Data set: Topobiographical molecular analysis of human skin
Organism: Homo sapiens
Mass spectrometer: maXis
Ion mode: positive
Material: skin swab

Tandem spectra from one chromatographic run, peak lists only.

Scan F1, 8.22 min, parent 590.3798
133.0867 70
283.1697 54
299.2934 65
493.4062 706
494.4106 178
510.4345 999
511.4369 326
512.4380 76
515.3855 134
587.4038 75

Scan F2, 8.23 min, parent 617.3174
142.9374 877
239.0847 484
265.1017 595
497.3788 999
513.3787 526
537.3706 473
538.4660 733
606.9437 298
607.4501 298
615.4619 436

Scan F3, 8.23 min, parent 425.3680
107.0843 614
109.1008 474
177.1607 474
205.1951 540
217.1934 607
231.2069 518
245.2255 829
341.1984 511
359.2062 563
407.3668 999

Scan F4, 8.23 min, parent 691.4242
125.0957 231
227.1266 999
228.1335 209
397.2213 789
398.2218 269
415.2317 542
416.2336 209
483.3656 504
484.3688 240
653.4615 417

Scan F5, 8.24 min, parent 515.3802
121.1076 355
161.0225 255
170.0929 400
222.0755 266
321.1706 300
474.3501 277
475.3336 266
476.3692 966
477.3705 377
479.3683 999

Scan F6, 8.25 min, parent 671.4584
125.0958 237
227.1268 999
397.2210 955
398.2229 240
415.2315 914
416.2350 247
483.3667 719
484.3697 218
653.4599 767
654.4645 344

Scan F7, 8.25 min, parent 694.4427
117.0743 384
125.0928 627
211.0967 666
227.1289 999
379.2453 435
655.4492 358
691.4648 448
691.5303 448
692.4509 423
692.5068 768

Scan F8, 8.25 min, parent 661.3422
142.9391 206
239.0871 248
257.0082 139
265.0999 119
267.1626 129
309.1310 126
541.4064 999
542.4111 139
543.4148 139
581.3875 142

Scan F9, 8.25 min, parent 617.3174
142.9354 749
232.1208 593
239.0856 562
341.3341 562
455.3696 515
497.3737 530
513.3809 577
537.4352 702
609.4177 593
615.4532 999

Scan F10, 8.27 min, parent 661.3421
142.9379 269
145.1011 208
239.0861 492
309.1267 277
471.3797 215
541.4061 999
542.4098 553
581.3919 261
638.9755 231
657.4713 323

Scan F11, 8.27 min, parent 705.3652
122.1081 170
142.9394 216
239.0878 335
309.1269 196
365.1324 659
366.1405 185
585.4343 999
586.4380 407
604.4468 237
703.4472 211

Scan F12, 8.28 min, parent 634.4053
119.0444 105
121.0966 105
173.1610 101
385.2613 112
537.4387 361
538.4384 213
554.4609 999
555.4655 508
559.4212 444
631.4679 180

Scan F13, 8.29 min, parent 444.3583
125.0585 546
143.0700 999
144.0740 140
203.1780 137
267.2671 413
409.3295 352
410.3271 183
427.3416 643
428.3469 147
442.3709 187

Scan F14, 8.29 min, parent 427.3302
109.0983 391
123.1160 362
125.0598 439
143.0690 468
205.1947 513
217.1954 442
267.2660 554
329.2834 406
407.3681 424
425.3756 999

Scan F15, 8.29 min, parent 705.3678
365.1366 489
366.1408 149
377.3244 146
585.4311 999
586.4371 328
603.4415 125
604.4424 261
605.4459 164
606.4517 131
703.4341 228

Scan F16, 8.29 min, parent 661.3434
142.9376 357
209.0825 272
385.2267 255
405.2933 307
456.3782 233
481.3550 255
541.4057 999
542.4033 221
543.4119 307
625.4625 272

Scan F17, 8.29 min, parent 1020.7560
115.1107 999
173.1502 857
189.1459 571
231.1963 809
263.1965 571
274.2082 595
275.2100 619
289.1254 666
355.3189 619
849.6030 690

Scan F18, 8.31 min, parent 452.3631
119.0823 95
137.0913 66
155.1037 102
179.1775 97
405.3595 88
415.3515 151
416.3550 136
434.3601 999
435.3632 180
449.3189 68

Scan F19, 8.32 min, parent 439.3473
96.0860 368
107.0831 641
119.0831 386
123.1176 575
133.1030 575
135.0819 452
145.1011 773
149.0959 999
171.1155 500
203.1758 415

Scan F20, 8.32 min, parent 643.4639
227.1256 301
245.1362 251
313.2726 270
369.2229 524
387.2349 999
388.2386 209
455.3735 242
483.3658 358
625.4676 493
626.4711 199

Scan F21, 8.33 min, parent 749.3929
173.1496 227
243.1735 176
269.7176 273
289.2324 185
629.4556 999
630.4590 579
648.4730 525
649.4750 382
743.5672 176
747.5051 214

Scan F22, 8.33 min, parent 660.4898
125.0965 286
227.1279 359
245.1373 216
369.2271 497
387.2366 999
388.2425 211
455.3744 216
483.3668 399
625.4644 768
626.4708 365

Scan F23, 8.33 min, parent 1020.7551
106.0753 574
121.0681 650
159.1207 675
173.1513 999
231.2024 774
234.1576 624
331.1990 624
631.3690 600
1003.7617 749
1017.6882 675

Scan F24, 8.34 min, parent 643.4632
227.1259 449
245.1383 235
369.2262 971
370.2268 358
387.2336 999
388.2397 413
455.3714 465
483.3667 558
625.4651 705
626.4652 294

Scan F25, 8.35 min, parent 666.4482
91.0553 624
132.9927 624
133.1005 924
419.2961 649
485.3331 649
509.3884 999
599.4309 649
634.5001 749
663.4742 799
664.4808 774

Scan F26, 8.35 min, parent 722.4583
135.1174 106
148.1198 110
163.1206 110
451.2338 99
642.5118 999
643.5156 454
644.5234 168
647.4652 150
719.4865 121
720.5027 113

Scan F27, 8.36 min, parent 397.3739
109.1013 730
119.0839 714
125.1304 650
135.1168 698
137.1311 634
139.0748 650
161.1323 999
175.1452 666
189.1603 618
236.9900 714

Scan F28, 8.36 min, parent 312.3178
105.0345 446
111.0760 173
139.1052 206
149.0573 999
155.1061 157
168.0711 190
181.0425 206
191.1857 206
293.2917 165
310.1324 165

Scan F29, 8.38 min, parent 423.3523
107.0846 553
109.0991 640
135.1151 495
161.1303 601
191.1770 495
203.1786 999
205.1929 679
217.1928 562
219.1714 757
231.2104 718

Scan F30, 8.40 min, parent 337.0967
125.1312 476
139.1169 285
205.1864 238
209.1928 257
238.2428 238
251.2287 228
265.2538 324
279.3015 228
303.2989 685
321.3146 999

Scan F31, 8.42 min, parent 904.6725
149.1281 741
161.1309 741
204.1454 741
209.0290 773
262.2296 838
313.2739 999
338.1239 806
345.2166 902
477.3552 806
887.6600 967

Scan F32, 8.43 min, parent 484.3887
99.0443 86
101.0575 43
133.0989 97
147.1142 52
175.1100 107
193.1211 177
211.1316 999
212.1360 114

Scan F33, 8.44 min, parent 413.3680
133.0993 143
145.0997 225
159.1179 331
177.1308 157
213.1637 168
273.2201 174
395.3656 999
396.3674 379
397.3737 163
411.3597 421

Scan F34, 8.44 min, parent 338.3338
97.0961 289
170.1523 329
211.0921 302
212.2057 316
254.2488 342
269.2625 302
282.2840 316
303.2952 473
320.3050 329
338.3365 999

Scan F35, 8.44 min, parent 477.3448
125.0622 406
155.1036 542
175.1418 440
211.1701 508
225.1791 406
237.1864 457
239.1520 457
293.2488 575
351.7038 457
443.3864 999

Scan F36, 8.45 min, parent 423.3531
119.0847 187
121.1005 229
135.1171 140
147.1164 150
217.1936 204
219.1736 382
313.2529 144
327.2679 999
328.2697 240
339.2657 428

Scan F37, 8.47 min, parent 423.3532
109.0996 194
121.0997 285
135.1172 206
205.1931 166
217.1923 255
219.1722 338
245.1880 166
327.2673 999
328.2707 367
339.2660 287

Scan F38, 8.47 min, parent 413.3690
145.0995 268
159.1158 266
161.1300 123
177.1263 134
201.1593 113
241.1954 113
273.2225 118
395.3656 999
396.3688 303
411.3597 419

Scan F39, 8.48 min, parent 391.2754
97.1009 47
109.1025 42
121.0267 99
131.0835 78
133.1005 63
145.1016 77
149.0224 999
150.0268 138
159.1193 54
167.0329 260

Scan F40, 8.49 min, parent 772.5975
133.0851 323
184.0739 268
309.1902 346
329.2320 346
347.2384 244
397.2358 291
407.3645 291
610.5031 464
755.5954 999
756.5891 307

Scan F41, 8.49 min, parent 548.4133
115.1108 170
173.1515 432
174.1561 213
231.1929 242
277.2143 206
295.2258 563
298.7351 236
539.9106 999
540.4135 763
542.3905 498

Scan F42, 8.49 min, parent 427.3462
88.0452 272
119.0835 262
135.1152 359
141.1647 272
153.0923 281
340.2772 369
411.3613 485
424.3655 281
425.2818 514
425.3239 999

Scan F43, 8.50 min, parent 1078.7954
104.0639 773
173.1715 773
177.1341 741
185.0099 773
192.1050 838
393.3304 999
459.2090 741
619.4396 741
1074.6680 741
1075.7709 838

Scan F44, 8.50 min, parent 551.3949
173.1525 381
277.2149 655
295.2273 906
533.4551 321
539.9116 599
540.4114 846
542.3859 479
548.4219 924
548.9280 999
549.4277 409

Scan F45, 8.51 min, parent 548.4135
115.1125 207
117.0894 244
173.1538 194
295.2251 558
298.7406 190
539.9108 956
540.4117 999
540.9095 167
542.3856 210
545.3883 147

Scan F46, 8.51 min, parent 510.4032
99.0421 88
105.0694 118
133.1007 106
163.1123 103
165.1278 103
175.1135 110
193.1189 290
211.1332 999
212.1335 201
221.1530 150

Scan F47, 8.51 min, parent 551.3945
173.1522 454
295.2263 919
539.9163 692
540.4089 870
540.9188 429
542.3866 938
542.8903 582
548.4268 895
548.9246 999
549.4275 539

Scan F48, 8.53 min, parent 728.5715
227.1265 999
453.2476 625
454.2506 465
483.3700 618
568.4843 480
691.4730 366
709.4801 457
711.5651 816
712.5652 419
726.5032 381

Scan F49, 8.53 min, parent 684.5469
133.0862 164
139.1498 160
253.2902 164
309.1916 141
367.1358 137
385.3655 141
415.2493 137
665.4699 153
667.5342 999
668.5394 427

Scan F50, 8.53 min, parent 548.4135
115.1128 280
173.1536 245
175.1308 284
241.1970 176
295.2233 181
493.4377 189
539.9121 999
540.4128 995
540.9183 254
542.8920 409

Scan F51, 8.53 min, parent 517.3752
145.0987 52
233.1186 63
234.1181 67
261.1454 100
321.1632 77
475.3852 71
482.4121 58
514.4191 81
515.3677 196
517.3828 999

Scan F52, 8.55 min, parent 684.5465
133.0844 223
177.1081 277
227.1269 135
239.1399 135
341.3357 165
385.3645 142
401.2175 138
423.3690 135
667.5341 999
668.5342 246

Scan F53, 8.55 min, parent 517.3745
111.0823 388
145.9886 343
151.0719 417
189.0939 343
201.1426 388
233.1157 492
239.1614 358
261.1458 492
496.4425 373
515.3680 999

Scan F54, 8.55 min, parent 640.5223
133.0852 186
265.1583 128
341.3405 195
371.2280 160
385.2223 163
386.3668 173
623.5066 999
624.5101 352
625.5199 157
637.4833 134

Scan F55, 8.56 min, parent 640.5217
133.0864 157
177.1097 125
221.1346 128
341.3382 129
371.2256 144
385.3660 85
605.4715 102
623.5080 999
624.5142 320
625.5135 82

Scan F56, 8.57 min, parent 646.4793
173.1323 612
187.1306 530
227.1587 510
337.0978 999
385.2262 510
423.3527 612
611.4538 612
625.4631 673
642.5472 551
643.5440 734

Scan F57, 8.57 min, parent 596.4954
108.0957 85
133.0839 108
177.1127 101
327.1987 140
385.3700 119
577.4575 92
579.4814 999
580.4839 427
581.4818 142
593.4584 83

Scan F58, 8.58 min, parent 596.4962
133.0838 139
177.1115 225
221.1340 54
309.1887 54
327.2000 284
341.3394 87
385.3667 82
579.4811 999
580.4840 428
581.4860 82

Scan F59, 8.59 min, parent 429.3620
105.0704 245
133.0638 258
133.1019 357
157.1016 397
159.1148 284
233.1161 284
235.2406 271
257.1834 271
411.3578 999
427.3562 331

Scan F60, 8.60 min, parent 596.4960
133.0844 157
177.1096 157
221.1360 107
327.2061 235
385.3597 163
386.3574 128
578.4963 119
579.4805 999
580.4822 323
581.4869 125

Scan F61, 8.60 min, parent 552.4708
133.0842 127
177.1108 97
277.2112 43
283.1734 234
341.3400 98
342.3456 57
385.3660 90
535.4536 999
536.4590 329
537.4601 108

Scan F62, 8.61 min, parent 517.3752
147.1149 161
227.2035 86
261.1433 147
466.3332 166
466.8364 107
467.3292 104
467.8336 112
479.4192 94
515.3687 96
517.3810 999

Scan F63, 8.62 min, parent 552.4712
133.0851 77
177.1119 160
221.1396 62
239.1443 59
277.2163 78
283.1740 326
284.1801 85
535.4537 999
536.4598 414
537.4626 109

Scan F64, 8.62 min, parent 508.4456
133.0847 146
177.1112 49
209.1154 70
239.1476 240
341.3438 58
491.4307 999
492.4304 326
493.4383 57

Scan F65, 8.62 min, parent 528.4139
167.1054 298
191.1048 189
209.1144 592
227.1264 392
493.3874 999
494.3948 302
495.4021 162
511.3978 735
512.4005 434
513.4000 181

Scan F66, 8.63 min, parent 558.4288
116.0804 450
131.1011 490
211.1345 529
247.1691 568
382.3321 470
522.4073 745
525.4465 549
541.3913 549
556.4506 999
556.6100 509

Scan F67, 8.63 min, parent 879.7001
109.0963 104
199.1399 81
377.1830 109
451.3535 999
452.3580 309
469.3625 514
470.3711 168
841.6011 81
876.5279 95
877.6067 121

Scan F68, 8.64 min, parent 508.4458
133.0847 173
177.1115 79
221.1389 41
239.1479 259
491.4294 999
492.4330 290
493.4348 81

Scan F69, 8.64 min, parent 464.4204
133.0836 87
177.1101 42
195.1221 287
196.1268 41
447.4036 999
448.4056 216
449.4106 90
464.4185 41

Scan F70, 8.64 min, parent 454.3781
95.0826 62
108.0832 48
119.0833 78
196.1346 76
282.2800 60
415.3499 64
421.3959 60
436.3751 999
437.3802 397
438.3859 91

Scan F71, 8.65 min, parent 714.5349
250.2504 194
262.2518 788
263.2560 365
516.4766 171
517.4870 177
534.4878 524
535.4894 258
696.5377 999
697.5394 284
714.5284 174

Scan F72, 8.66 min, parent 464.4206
133.0846 91
177.1119 76
195.1220 383
447.4031 999
448.4057 263
449.4065 57

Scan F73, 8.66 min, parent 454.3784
105.0694 127
111.0441 184
133.1001 55
161.0960 88
179.1061 346
180.1090 82
406.3648 64
436.3768 999
437.3798 126
438.3849 61

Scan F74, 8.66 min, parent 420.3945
127.1498 61
133.0834 182
151.0950 999
152.1025 132
195.1231 59
253.2888 59
341.3398 77
403.3781 869
404.3792 333
405.4032 67

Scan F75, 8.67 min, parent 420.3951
107.0687 42
133.0853 195
151.0956 941
152.0991 50
341.3392 51
403.3764 999
404.3794 329
405.3781 47

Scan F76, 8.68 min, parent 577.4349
117.0912 238
173.1518 350
214.1545 204
243.1771 155
568.9333 999
569.4371 405
569.9394 195
571.4109 210
572.4310 170
575.4324 179

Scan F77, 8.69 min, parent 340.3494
105.0335 170
107.0872 82
115.0758 75
163.0751 999
203.1807 91
251.0855 78
271.2367 82
293.7276 78
301.1372 75
338.1046 437

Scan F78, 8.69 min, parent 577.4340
115.1104 303
173.1522 520
233.1701 223
269.7183 181
568.9312 999
569.4359 665
569.9329 312
571.4092 264
571.9152 267
575.4296 198

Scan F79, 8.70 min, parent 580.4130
115.1099 210
173.1530 298
269.7140 171
568.9339 330
569.4359 608
569.9351 282
571.4145 431
577.4465 733
577.9482 999
578.4490 520

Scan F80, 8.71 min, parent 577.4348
173.1534 323
233.1748 129
269.7229 107
289.2353 144
295.2241 184
568.9321 999
569.4340 667
569.9344 187
571.4080 175
571.9062 119

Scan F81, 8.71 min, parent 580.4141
117.0880 209
173.1530 365
231.1956 191
568.9280 389
569.4352 704
569.9366 285
571.9166 199
577.4446 999
577.9479 849
578.4495 453

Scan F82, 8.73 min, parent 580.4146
115.1121 237
173.1517 334
568.9300 489
569.4348 447
569.9337 227
571.4089 230
571.9149 248
577.4441 999
577.9482 950
578.4526 410

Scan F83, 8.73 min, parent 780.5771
117.0878 136
173.1509 276
231.1968 192
233.1738 122
337.1045 126
365.1341 643
776.5082 126
777.6276 143
778.5517 140
780.5880 999

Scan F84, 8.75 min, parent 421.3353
121.0353 266
127.1474 285
149.0220 727
159.1156 493
169.1010 259
175.1444 259
187.1468 272
217.1568 999
325.2534 298
377.3239 279

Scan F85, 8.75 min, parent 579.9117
109.1009 212
173.1513 314
277.2117 215
560.4993 374
561.5091 202
568.9346 377
569.4359 470
571.4171 248
577.4446 999
577.9481 843

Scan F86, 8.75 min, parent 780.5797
115.0715 138
115.1108 164
173.1522 204
365.1319 442
366.1348 156
772.0873 111
777.5121 127
777.6229 170
778.6083 135
780.5910 999

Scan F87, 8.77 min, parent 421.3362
119.0839 119
149.0236 157
159.1167 137
173.1301 134
175.1468 116
191.1767 124
217.1580 999
218.1617 220
232.1732 93
403.3365 134

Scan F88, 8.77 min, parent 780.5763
115.1092 348
173.1514 395
231.1971 260
233.1760 185
337.1010 315
365.1355 999
366.1367 546
777.5481 231
778.5540 185
778.6336 222

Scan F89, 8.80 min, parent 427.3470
109.0991 120
149.1331 60
161.1328 68
163.1450 66
173.0910 73
269.1932 77
407.3306 114
409.3462 999
410.3475 307
411.3524 110

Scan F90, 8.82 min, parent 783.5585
117.0896 135
173.1529 158
174.1570 131
337.1031 179
365.1342 780
366.1378 166
768.5988 182
780.5923 811
781.0923 999
781.5939 563

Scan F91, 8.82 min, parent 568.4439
123.0781 125
125.0952 94
153.0898 85
167.1055 98
183.1007 377
195.0999 267
213.1106 217
277.1777 395
295.1900 999
296.1912 258

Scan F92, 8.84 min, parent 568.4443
125.0935 87
139.1105 105
195.1001 324
259.1655 90
277.1790 312
278.1795 89
279.1950 68
293.1714 71
295.1891 999
296.1932 231

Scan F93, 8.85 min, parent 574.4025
203.0957 170
207.1019 147
227.1996 270
267.2340 147
295.2216 276
317.1713 999
318.1690 170
539.4890 164
559.4304 159
571.4015 194

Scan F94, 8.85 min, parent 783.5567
115.1122 96
173.1536 143
175.1306 100
233.1717 70
337.0989 69
365.1350 769
366.1408 195
780.5938 735
781.0940 999
781.5950 599

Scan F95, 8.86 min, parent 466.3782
99.0443 236
100.0471 85
105.0691 194
106.0721 53
119.0850 89
133.1009 249
157.0995 70
175.1100 322
193.1218 999
194.1250 167

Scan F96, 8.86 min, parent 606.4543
117.0909 230
173.1521 387
175.1323 241
365.1342 277
366.1394 272
423.3629 330
597.9532 999
598.4544 560
600.4299 256
603.4536 361

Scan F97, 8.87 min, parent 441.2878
107.0831 84
203.1780 84
209.0234 84
253.1660 92
393.3383 88
407.3701 88
407.4367 92
424.3516 111
438.3409 92
441.2937 999

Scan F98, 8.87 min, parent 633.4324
107.0844 483
149.1234 403
161.1360 403
166.0898 403
169.0960 403
195.1371 644
339.2108 419
383.3671 403
395.3655 483
631.4488 999

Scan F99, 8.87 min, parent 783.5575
115.1109 155
173.1528 155
231.1943 96
337.1042 82
365.1347 661
366.1375 123
471.3456 151
780.5906 599
781.0943 999
781.5974 334

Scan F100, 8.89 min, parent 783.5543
115.1108 144
117.0889 132
173.1522 302
231.1923 86
298.7393 76
365.1346 582
366.1387 153
780.5968 906
781.0959 999
781.5967 462

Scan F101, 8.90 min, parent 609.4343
173.1514 252
295.2245 118
298.7393 106
597.9553 242
598.4554 238
598.9521 162
600.9402 95
606.4684 999
606.9679 896
607.4681 538

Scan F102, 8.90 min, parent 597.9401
115.1108 320
173.1536 482
231.1916 290
243.1713 300
269.7173 379
295.1920 615
296.1920 340
298.7402 640
317.1705 999
595.4555 285

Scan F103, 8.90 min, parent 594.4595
155.1062 183
167.1060 223
173.1533 280
195.0998 373
277.1751 573
278.1832 180
295.1889 999
296.1930 346
591.4572 503
592.4639 346

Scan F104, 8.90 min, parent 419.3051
93.0679 61
107.0852 71
121.0306 61
137.1030 61
149.0227 999
150.0270 98
167.0320 174
171.1378 88
293.1733 93
417.3318 598

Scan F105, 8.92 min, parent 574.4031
163.1106 112
227.1969 116
229.1317 120
252.2399 120
277.2139 205
317.1707 999
318.1732 187
337.1037 156
537.4143 169
541.4425 116

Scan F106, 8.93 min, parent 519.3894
94.0757 54
232.1450 56
233.1128 396
234.1168 100
234.8550 54
463.1712 58
469.3876 56
477.3078 70
478.3029 61
517.3824 999

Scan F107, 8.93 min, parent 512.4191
99.0437 45
133.1008 83
175.1103 90
193.1217 230
195.1384 91
211.1325 999
212.1355 135

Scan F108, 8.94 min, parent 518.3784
127.0737 48
133.1017 70
193.0679 50
196.1371 48
197.2228 50
233.1134 483
234.1191 72
515.3126 48
515.3594 93
518.3843 999

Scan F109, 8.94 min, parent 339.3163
105.0357 58
105.0560 47
113.0586 45
163.0752 47
227.8604 49
255.2327 41
257.2473 99
326.9146 49
332.1949 43
337.1023 999

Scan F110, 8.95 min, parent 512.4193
113.0578 68
133.1000 50
151.1087 46
175.1114 107
193.1222 330
194.1251 52
195.1368 40
211.1317 999
212.1349 162

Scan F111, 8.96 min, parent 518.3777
152.0755 372
171.1316 418
204.1767 302
207.1076 302
209.1209 290
232.1238 349
233.1148 999
234.1190 383
365.1334 279
515.3666 279

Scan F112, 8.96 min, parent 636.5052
141.1128 338
189.1120 163
213.1604 148
249.1486 156
395.3652 817
396.3684 353
413.3748 999
583.4664 319
601.4709 156
634.4280 224

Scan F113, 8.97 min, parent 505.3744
96.0558 804
125.0579 638
137.1309 638
217.1609 666
238.2276 638
241.1456 666
321.2916 694
365.1372 915
503.3711 666
503.4396 999

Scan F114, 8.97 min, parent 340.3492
105.0319 260
107.9717 109
133.0983 130
163.0739 999
275.1572 120
279.1024 104
301.1361 109
332.2275 120
338.1065 895
338.2759 115

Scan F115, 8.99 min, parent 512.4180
99.0433 80
113.0582 48
133.1003 49
165.1238 64
175.1105 75
193.1223 257
195.1378 54
211.1322 999
212.1361 178
213.1404 58

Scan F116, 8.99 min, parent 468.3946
95.0857 185
135.1152 309
149.1307 228
169.1245 135
177.1261 374
195.1373 999
196.1384 154
271.2762 104
451.3773 239
452.3812 143

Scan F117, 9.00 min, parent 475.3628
189.1011 64
191.1044 88
233.2277 52
277.1391 80
329.2085 54
403.2458 49
441.3727 62
461.4309 52
473.3577 999
473.4289 56

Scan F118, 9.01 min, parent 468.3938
135.0781 108
135.1150 146
149.1277 174
159.1138 81
169.1203 68
177.1260 591
195.1378 999
196.1419 300
422.8047 68
451.3746 274
